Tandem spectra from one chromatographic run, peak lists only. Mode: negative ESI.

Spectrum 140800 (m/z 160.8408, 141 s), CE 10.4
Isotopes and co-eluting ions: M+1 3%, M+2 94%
[160.8424,999]
[127.8721,259]
[105.0349,277]

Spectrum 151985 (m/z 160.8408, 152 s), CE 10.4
[160.8417,999]
[160.8293,627]

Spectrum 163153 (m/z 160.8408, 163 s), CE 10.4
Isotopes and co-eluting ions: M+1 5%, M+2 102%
[160.8410,999]
[142.9850,146]
[118.0184,187]
[114.9809,257]

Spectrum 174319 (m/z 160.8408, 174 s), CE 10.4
[160.8401,999]
[114.9978,228]

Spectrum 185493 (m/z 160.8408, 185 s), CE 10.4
[160.8396,999]
[116.9268,77]

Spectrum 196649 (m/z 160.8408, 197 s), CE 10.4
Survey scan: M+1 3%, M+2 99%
[161.2455,22]
[160.8391,999]
[160.8081,291]

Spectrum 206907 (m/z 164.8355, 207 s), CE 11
[164.8320,999]
[128.0336,139]
[116.9945,90]
[116.3325,222]

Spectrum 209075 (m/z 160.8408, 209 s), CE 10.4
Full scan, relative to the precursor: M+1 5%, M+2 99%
[160.8404,999]
[160.8081,167]

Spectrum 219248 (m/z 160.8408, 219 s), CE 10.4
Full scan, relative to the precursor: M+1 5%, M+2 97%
[160.8420,999]
[116.9249,85]

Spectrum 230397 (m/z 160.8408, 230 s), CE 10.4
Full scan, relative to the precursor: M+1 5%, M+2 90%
[160.8422,999]
[118.0293,565]

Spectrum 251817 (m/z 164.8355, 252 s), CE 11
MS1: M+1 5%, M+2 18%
[164.8357,999]
[144.9903,268]
[135.8726,161]
[123.0433,208]
[121.0677,109]
[121.0117,57]
[116.9964,216]

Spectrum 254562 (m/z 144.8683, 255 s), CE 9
[144.8687,999]
[144.8396,171]

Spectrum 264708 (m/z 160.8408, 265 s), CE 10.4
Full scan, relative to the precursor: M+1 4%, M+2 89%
[160.8404,999]
[148.0207,71]
[118.9959,92]
[116.9040,115]

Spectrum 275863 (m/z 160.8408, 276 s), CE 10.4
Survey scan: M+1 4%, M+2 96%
[160.8380,999]
[123.3299,136]

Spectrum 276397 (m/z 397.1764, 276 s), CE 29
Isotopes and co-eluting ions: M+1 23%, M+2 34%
[356.9572,510]
[308.8161,745]
[300.9752,373]
[294.0086,506]
[283.0265,441]
[272.9774,431]
[244.9866,362]
[240.9820,370]
[237.0511,407]
[236.9850,423]
[229.0778,569]
[227.9988,421]
[225.1391,399]
[218.9420,397]
[202.9929,999]
[178.8437,390]
[176.9950,455]
[175.0626,737]
[168.9934,404]
[141.9335,376]
[124.0502,692]
[109.0077,489]

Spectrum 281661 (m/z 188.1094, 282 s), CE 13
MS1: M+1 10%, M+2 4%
[188.1102,999]
[173.8832,48]
[171.8680,179]
[161.0510,67]
[158.8097,89]
[154.9126,83]
[154.8763,129]
[151.9055,50]
[149.8944,111]
[145.8511,95]
[144.8981,157]
[143.8660,158]
[143.8563,117]
[143.8385,46]
[140.9971,140]
[137.9340,171]
[130.9184,117]
[126.9874,232]
[126.1207,155]
[103.0284,285]

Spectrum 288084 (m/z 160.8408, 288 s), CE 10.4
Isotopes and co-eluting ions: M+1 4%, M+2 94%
[160.8395,999]
[143.9858,60]
[118.0215,223]

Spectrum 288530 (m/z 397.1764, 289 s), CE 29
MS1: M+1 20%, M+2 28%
[366.1792,580]
[365.1154,647]
[338.9466,490]
[309.0154,473]
[292.9116,490]
[283.1322,604]
[267.0840,480]
[266.9816,683]
[238.9869,754]
[232.9889,906]
[230.9969,858]
[202.9835,745]
[202.0568,490]
[198.9653,532]
[193.1525,583]
[175.9081,467]
[148.8625,999]
[146.9887,524]
[135.0294,714]
[116.9913,590]
[113.9895,723]
[112.9953,658]

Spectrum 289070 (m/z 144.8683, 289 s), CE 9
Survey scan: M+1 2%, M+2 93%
[144.8665,999]
[138.7735,96]

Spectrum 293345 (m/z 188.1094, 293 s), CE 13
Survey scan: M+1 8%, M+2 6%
[175.0224,119]
[172.8788,645]
[161.0820,834]
[161.0510,172]
[160.1113,207]
[154.9196,460]
[154.8763,202]
[151.8879,559]
[148.8924,220]
[146.0155,239]
[145.8419,227]
[143.8521,592]
[139.9862,257]
[138.9089,999]
[127.1349,569]
[126.1148,247]
[126.0908,338]
[104.9922,835]

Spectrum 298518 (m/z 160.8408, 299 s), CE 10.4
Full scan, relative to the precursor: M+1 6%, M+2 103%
[160.8397,999]
[149.0636,95]
[140.9940,156]
[119.0478,141]
[118.0213,278]
[116.0377,357]

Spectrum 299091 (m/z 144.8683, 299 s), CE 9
[144.8651,999]
[102.0305,116]

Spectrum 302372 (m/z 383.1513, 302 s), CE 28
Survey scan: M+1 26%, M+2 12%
[383.1465,999]
[362.9680,83]
[348.9039,62]
[295.0021,134]
[294.9380,71]
[278.9758,150]
[266.9890,76]
[246.9845,80]
[243.0075,67]
[222.1273,58]
[211.9910,58]
[210.0849,78]
[190.9967,63]
[181.8215,65]
[172.0410,63]
[171.1014,70]
[168.0183,67]
[159.0513,93]
[134.9848,77]
[115.0481,74]
[111.0269,72]
[104.9706,61]

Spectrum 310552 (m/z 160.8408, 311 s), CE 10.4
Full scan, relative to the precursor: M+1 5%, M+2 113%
[160.8403,999]
[118.9243,255]

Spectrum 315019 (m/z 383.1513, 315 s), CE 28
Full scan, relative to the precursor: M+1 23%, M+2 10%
[383.1490,999]
[352.1902,122]
[343.9725,196]
[316.9813,118]
[305.0065,87]
[299.0771,130]
[287.9472,118]
[282.1269,90]
[278.9856,89]
[268.9544,169]
[266.9315,110]
[260.9892,99]
[258.9582,151]
[242.9861,138]
[229.0360,134]
[227.0955,88]
[173.0726,90]
[166.9773,163]
[159.0689,112]
[155.0108,144]
[124.0235,94]
[110.9979,107]

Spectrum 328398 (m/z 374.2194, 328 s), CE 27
[313.9760,553]
[308.9666,819]
[292.9723,999]
[290.9657,777]
[288.9276,809]
[282.1721,658]
[267.0074,873]
[259.0927,751]
[258.9249,681]
[244.0610,676]
[243.1284,631]
[240.9822,761]
[233.0049,566]
[212.9909,526]
[209.1168,869]
[204.9976,669]
[198.9845,721]
[191.0935,567]
[183.0307,653]
[143.0134,530]
[135.0841,755]
[110.0596,726]

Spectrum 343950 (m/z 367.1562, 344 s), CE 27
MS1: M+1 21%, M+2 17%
[367.1576,999]
[348.9928,66]
[333.1573,50]
[331.0504,57]
[330.9238,65]
[328.9768,60]
[328.9568,60]
[309.9769,90]
[308.1042,68]
[299.1242,60]
[290.9873,52]
[268.0013,60]
[256.9751,47]
[254.9562,44]
[244.9810,80]
[228.9725,61]
[221.9975,54]
[216.9902,54]
[199.0003,48]
[194.9740,50]
[130.8931,44]
[126.0986,50]

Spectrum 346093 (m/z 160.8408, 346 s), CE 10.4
[160.8388,999]
[149.0605,160]
[118.0225,227]
[116.9123,259]

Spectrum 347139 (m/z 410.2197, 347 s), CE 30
[376.0668,561]
[375.2436,723]
[374.2433,999]
[367.1927,501]
[355.1762,505]
[350.9388,525]
[329.9363,550]
[308.9801,491]
[301.9682,511]
[287.2062,479]
[256.9724,452]
[242.9802,646]
[229.0043,793]
[216.9775,539]
[170.0239,663]
[160.8399,681]
[152.0047,531]
[143.8362,587]
[143.0403,790]
[138.9212,469]
[137.9764,538]
[117.1263,523]

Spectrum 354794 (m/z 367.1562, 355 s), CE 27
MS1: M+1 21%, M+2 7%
[367.1553,999]
[350.9952,37]
[348.9937,52]
[348.9624,13]
[330.9306,22]
[329.0060,38]
[310.0810,20]
[302.9536,15]
[298.9711,27]
[282.9749,27]
[256.9794,53]
[240.9755,28]
[232.9728,16]
[206.2258,19]
[178.9926,16]
[175.0317,15]
[171.8675,26]
[171.0930,20]
[157.1234,33]
[152.0253,16]
[134.8960,34]
[101.0236,21]

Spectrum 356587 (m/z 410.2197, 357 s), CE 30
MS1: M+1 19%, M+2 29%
[375.2678,69]
[375.2240,779]
[375.1775,699]
[374.2329,688]
[374.1716,889]
[374.0436,925]
[328.1944,452]
[326.1210,584]
[316.9863,298]
[305.9438,203]
[302.9846,645]
[280.9766,494]
[262.9975,187]
[258.9861,504]
[167.9831,999]

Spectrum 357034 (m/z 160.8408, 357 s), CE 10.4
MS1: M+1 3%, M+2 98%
[120.9173,999]

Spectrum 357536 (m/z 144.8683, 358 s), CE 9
[144.8699,999]
[126.9838,316]
[102.1360,62]

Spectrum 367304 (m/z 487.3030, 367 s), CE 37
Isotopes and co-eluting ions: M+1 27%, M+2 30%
[365.0020,296]
[347.1965,278]
[322.9727,315]
[316.0025,389]
[306.9557,308]
[302.9867,654]
[296.0010,224]
[294.9896,308]
[292.9774,220]
[292.9124,239]
[264.9736,411]
[252.9919,296]
[198.9852,219]
[177.0261,605]
[171.0744,251]
[164.0436,280]
[158.8423,244]
[144.8673,313]
[143.0449,999]
[143.0265,428]
[120.0104,336]
[112.9844,355]

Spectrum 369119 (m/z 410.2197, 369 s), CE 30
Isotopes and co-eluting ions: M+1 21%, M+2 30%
[393.1785,165]
[375.2376,399]
[375.2135,190]
[374.2400,602]
[374.1916,270]
[339.1583,780]
[325.9969,204]
[298.9087,137]
[272.0444,180]
[270.9712,360]
[268.9823,512]
[265.9868,211]
[244.0011,212]
[236.9839,444]
[198.9801,177]
[193.0849,593]
[171.8932,476]
[153.0919,999]
[128.8770,512]
[112.9140,141]

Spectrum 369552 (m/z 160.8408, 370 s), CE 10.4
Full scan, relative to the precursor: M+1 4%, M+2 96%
[160.8375,999]
[140.9640,198]
[122.9833,236]
[118.0271,240]
[116.9175,136]

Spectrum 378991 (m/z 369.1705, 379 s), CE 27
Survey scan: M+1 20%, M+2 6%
[369.1712,999]
[330.9745,25]
[328.9739,36]
[322.9908,21]
[313.0865,20]
[292.9298,20]
[290.9838,48]
[282.9799,26]
[280.9864,26]
[266.9867,24]
[251.0571,23]
[248.9931,77]
[231.0082,20]
[226.0836,19]
[211.9924,20]
[204.9876,21]
[191.1026,19]
[180.9919,20]
[171.0045,28]
[167.0538,30]
[159.9837,22]
[118.9916,44]

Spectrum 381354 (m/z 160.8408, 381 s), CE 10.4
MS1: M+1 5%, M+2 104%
[160.8400,999]
[120.9326,100]
[118.0058,130]

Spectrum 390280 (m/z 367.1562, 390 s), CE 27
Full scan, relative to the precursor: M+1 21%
[367.1552,999]
[353.1377,35]
[349.9398,56]
[349.0015,58]
[348.9689,40]
[328.9802,102]
[302.9486,35]
[299.0706,72]
[283.9237,39]
[264.9865,91]
[262.9962,33]
[254.9616,41]
[253.0193,32]
[243.0597,35]
[205.0081,62]
[204.9774,58]
[194.9733,49]
[173.0060,50]
[160.0718,55]
[158.0649,34]
[157.0855,36]
[122.9592,36]

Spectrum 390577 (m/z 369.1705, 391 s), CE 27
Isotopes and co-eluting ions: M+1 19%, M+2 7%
[369.1702,999]
[353.1056,22]
[351.0067,36]
[350.9822,23]
[348.9689,21]
[337.8577,21]
[330.9794,49]
[325.2190,21]
[321.1910,24]
[298.0233,31]
[290.9832,31]
[284.1408,20]
[265.0113,37]
[264.9885,36]
[248.9951,38]
[216.9885,19]
[178.9864,27]
[174.0105,20]
[164.9050,22]
[156.9813,39]
[154.9847,22]
[144.8681,72]

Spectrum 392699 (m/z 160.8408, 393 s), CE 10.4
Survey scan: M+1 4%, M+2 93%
[160.8404,999]
[118.0322,32]

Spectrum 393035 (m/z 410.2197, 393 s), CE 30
[392.9926,506]
[375.2436,527]
[374.2234,999]
[372.1436,852]
[369.1769,536]
[353.0003,545]
[352.9284,422]
[337.0198,400]
[315.9595,399]
[304.9879,433]
[303.9807,657]
[298.9743,393]
[268.9825,536]
[265.1737,491]
[261.9546,526]
[240.9658,751]
[223.0768,461]
[222.9948,560]
[182.9884,562]
[174.9948,423]
[151.0736,404]
[139.9077,378]

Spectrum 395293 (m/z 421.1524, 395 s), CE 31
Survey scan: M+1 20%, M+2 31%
[388.1380,420]
[375.2503,300]
[375.2035,479]
[367.1561,790]
[352.9900,306]
[340.9723,619]
[339.0095,303]
[333.9836,449]
[310.9785,310]
[300.9869,370]
[290.9858,419]
[279.0109,357]
[278.9825,999]
[268.9832,532]
[266.9856,545]
[252.9692,338]
[247.9880,389]
[231.1392,526]
[182.9835,309]
[152.9932,492]
[129.0486,596]
[110.0229,340]

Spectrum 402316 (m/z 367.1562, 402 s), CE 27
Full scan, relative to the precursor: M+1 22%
[367.1558,999]
[348.9884,70]
[328.9789,147]
[328.9316,67]
[316.9734,53]
[311.1919,71]
[309.0025,51]
[300.9576,63]
[288.9998,40]
[264.9430,48]
[254.9723,43]
[238.0111,66]
[222.9954,68]
[210.1201,65]
[192.9904,62]
[186.9817,47]
[175.0081,69]
[167.0989,73]
[163.8960,75]
[128.9967,57]
[127.1015,77]
[116.9890,40]

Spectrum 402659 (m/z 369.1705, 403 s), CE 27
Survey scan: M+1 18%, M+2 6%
[369.1711,999]
[350.9864,41]
[348.9951,37]
[328.9793,33]
[328.9127,32]
[310.9953,41]
[304.9732,59]
[300.9527,23]
[294.9954,27]
[289.9524,50]
[266.9868,28]
[266.9460,27]
[263.0137,34]
[254.9843,31]
[245.9904,30]
[242.0953,33]
[228.9882,24]
[226.1360,33]
[146.9930,25]
[141.1050,49]
[119.0835,30]
[108.9752,32]

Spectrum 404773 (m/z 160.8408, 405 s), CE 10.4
[160.8425,999]
[125.8719,119]
[123.0246,142]
[118.0272,296]
[116.9272,543]

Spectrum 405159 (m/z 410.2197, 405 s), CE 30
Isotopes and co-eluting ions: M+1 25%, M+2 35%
[390.9310,641]
[374.2458,824]
[372.9740,999]
[352.9230,786]
[322.9865,651]
[302.9882,873]
[290.9867,682]
[268.9835,665]
[249.9670,612]
[235.0183,813]
[235.0011,913]
[234.9809,813]
[233.0242,600]
[228.9829,611]
[222.9960,624]
[217.0047,616]
[210.9915,675]
[197.1353,607]
[192.9845,608]
[158.9163,733]
[142.9866,957]
[108.9825,651]

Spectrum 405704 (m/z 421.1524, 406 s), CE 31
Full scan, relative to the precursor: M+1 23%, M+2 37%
[406.9965,424]
[400.9846,517]
[385.1614,430]
[375.2474,999]
[363.1213,501]
[360.9860,714]
[342.9875,476]
[342.9264,427]
[318.9778,477]
[305.0070,488]
[302.9850,417]
[290.9857,538]
[278.9533,580]
[268.9426,447]
[264.9934,665]
[258.9973,413]
[221.9844,443]
[204.9879,821]
[190.9647,463]
[141.0188,450]
[132.9913,513]
[112.9848,507]

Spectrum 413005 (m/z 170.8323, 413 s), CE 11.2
[170.8303,999]
[137.8684,153]
[136.9346,531]
[126.9681,171]
[121.9918,228]
[120.9854,316]
[104.9946,197]

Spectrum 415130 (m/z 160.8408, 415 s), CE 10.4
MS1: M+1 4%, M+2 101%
[160.8414,999]
[142.9896,69]
[141.9779,180]
[135.0052,208]
[125.9340,233]
[118.9953,185]

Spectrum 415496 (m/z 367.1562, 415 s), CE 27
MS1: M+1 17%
[367.1547,999]
[350.9621,76]
[328.9714,77]
[326.9845,85]
[312.1759,74]
[295.2288,83]
[279.9655,53]
[278.9890,71]
[266.9930,91]
[236.9543,68]
[228.9829,60]
[219.0065,60]
[216.9760,140]
[214.9826,90]
[204.9831,60]
[198.9855,56]
[173.0413,99]
[166.9858,63]
[166.9683,57]
[145.0438,69]
[140.9942,72]
[112.9114,81]

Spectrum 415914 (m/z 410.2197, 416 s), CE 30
[374.2464,939]
[365.0419,515]
[352.9775,502]
[352.9360,738]
[333.0767,579]
[325.0107,651]
[306.9758,535]
[305.0180,476]
[304.9458,645]
[303.0643,748]
[294.9808,487]
[292.9862,483]
[286.9921,682]
[271.1562,634]
[266.9869,972]
[220.0724,541]
[200.9651,999]
[197.0593,853]
[141.0815,513]
[116.9982,508]
[112.9826,516]
[108.9918,648]

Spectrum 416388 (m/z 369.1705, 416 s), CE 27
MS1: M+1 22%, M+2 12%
[369.1721,999]
[352.9916,35]
[350.9720,38]
[333.1830,36]
[331.0190,53]
[330.9930,41]
[328.9792,61]
[328.9563,58]
[322.9908,32]
[308.1220,46]
[304.9823,35]
[290.9819,41]
[282.9865,36]
[266.9819,31]
[264.9900,36]
[256.0185,32]
[242.9930,48]
[240.9855,43]
[215.9868,38]
[194.9585,38]
[170.9696,53]
[147.0058,33]

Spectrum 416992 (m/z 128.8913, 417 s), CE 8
[128.9951,377]
[128.8931,999]
[128.8631,384]

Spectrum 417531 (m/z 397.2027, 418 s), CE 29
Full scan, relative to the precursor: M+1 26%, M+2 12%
[397.2048,999]
[378.9853,49]
[356.9767,96]
[341.0012,58]
[340.9806,72]
[338.9869,124]
[336.9765,54]
[330.9813,50]
[322.1833,63]
[318.9775,59]
[309.9941,51]
[292.2213,55]
[290.9826,84]
[279.1892,53]
[269.2119,56]
[245.1606,54]
[228.9844,63]
[216.9701,49]
[206.9912,65]
[198.9950,49]
[155.0982,73]
[119.0500,50]

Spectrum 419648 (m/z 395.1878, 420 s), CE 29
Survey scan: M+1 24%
[395.1873,999]
[378.9774,48]
[356.9756,108]
[356.9476,51]
[350.9876,41]
[318.9990,52]
[290.9860,48]
[272.9918,39]
[259.9848,50]
[242.9897,46]
[241.0079,41]
[240.9904,69]
[226.9903,42]
[222.9957,48]
[218.9677,45]
[188.9948,61]
[180.9881,74]
[177.0554,50]
[171.0782,59]
[164.9963,41]
[148.8927,43]
[109.0880,42]

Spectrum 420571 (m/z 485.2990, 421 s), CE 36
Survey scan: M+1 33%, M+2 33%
[406.2241,533]
[382.0189,415]
[369.1728,657]
[368.9897,423]
[330.9746,448]
[322.9867,739]
[316.9708,476]
[310.9505,452]
[302.9797,999]
[294.9819,659]
[268.9763,498]
[242.9794,511]
[237.0290,668]
[226.0374,478]
[219.0038,494]
[215.0134,414]
[196.9714,562]
[194.9533,452]
[183.9489,681]
[165.9711,484]
[125.0180,751]
[112.9846,508]

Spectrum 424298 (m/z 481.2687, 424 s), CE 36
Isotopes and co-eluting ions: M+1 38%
[366.9661,250]
[354.9785,534]
[340.9829,232]
[330.9810,335]
[319.0020,309]
[318.9797,373]
[316.9843,398]
[296.9998,243]
[290.9843,999]
[280.9804,245]
[278.9821,225]
[274.9926,239]
[273.9868,310]
[272.9939,333]
[266.9886,301]
[252.9897,262]
[242.9884,263]
[178.9874,289]
[170.9835,238]
[170.8735,297]
[162.0647,247]
[112.9811,260]

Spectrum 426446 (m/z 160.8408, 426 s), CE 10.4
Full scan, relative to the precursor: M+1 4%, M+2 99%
[160.8410,999]
[142.9739,84]
[132.9852,119]

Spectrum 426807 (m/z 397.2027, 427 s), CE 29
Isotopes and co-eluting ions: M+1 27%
[397.2025,999]
[360.9662,34]
[360.9408,31]
[352.9677,41]
[341.0011,45]
[340.9717,65]
[312.9890,37]
[290.9669,66]
[268.9794,33]
[264.9382,34]
[253.0088,31]
[221.9917,32]
[197.0206,32]
[190.9967,33]
[168.0762,32]
[165.1258,61]
[152.9670,40]
[151.1477,36]
[147.0438,40]
[144.8648,32]
[133.0125,35]
[116.9494,33]

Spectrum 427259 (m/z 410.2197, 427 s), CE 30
[392.9756,380]
[390.9666,671]
[373.1866,354]
[372.9913,451]
[362.9543,324]
[352.9808,989]
[336.0163,327]
[329.9681,393]
[296.9806,450]
[284.9930,601]
[278.9846,350]
[276.9962,332]
[264.9879,473]
[256.9839,379]
[242.9884,642]
[242.9646,999]
[237.0032,630]
[226.9888,450]
[218.9860,594]
[212.1497,476]
[168.9810,418]
[101.0586,387]

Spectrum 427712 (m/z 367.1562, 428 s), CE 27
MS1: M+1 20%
[367.1564,999]
[350.9829,73]
[340.9816,100]
[328.9835,407]
[326.9956,77]
[326.9572,73]
[304.9770,118]
[302.9885,97]
[286.9535,107]
[282.9851,157]
[266.9876,78]
[264.0030,111]
[262.9857,188]
[240.9864,79]
[205.1530,75]
[160.8363,92]
[129.0205,80]
[128.9945,116]
[125.0852,89]
[123.0224,118]
[121.0147,106]
[116.9966,79]

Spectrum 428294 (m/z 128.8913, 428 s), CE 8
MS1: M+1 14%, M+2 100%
[129.0133,107]
[128.8899,999]

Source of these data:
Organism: Homo sapiens
Mass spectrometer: Agilent 6550 QTOF
Preparation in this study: Chloroform-methanol (2:1) extraction split into aqueous and organic fractions, reconstituted in methanol-water with reserpine internal standard; HILIC and RPLC on Agilent 6550 Q-TOF, positive and negative ionization.
Run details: material: follicular fluid; clinical group: unexplained infertility; method: RPLC negative mode; sample source: Follicular fluid; fertility status: UI
Title: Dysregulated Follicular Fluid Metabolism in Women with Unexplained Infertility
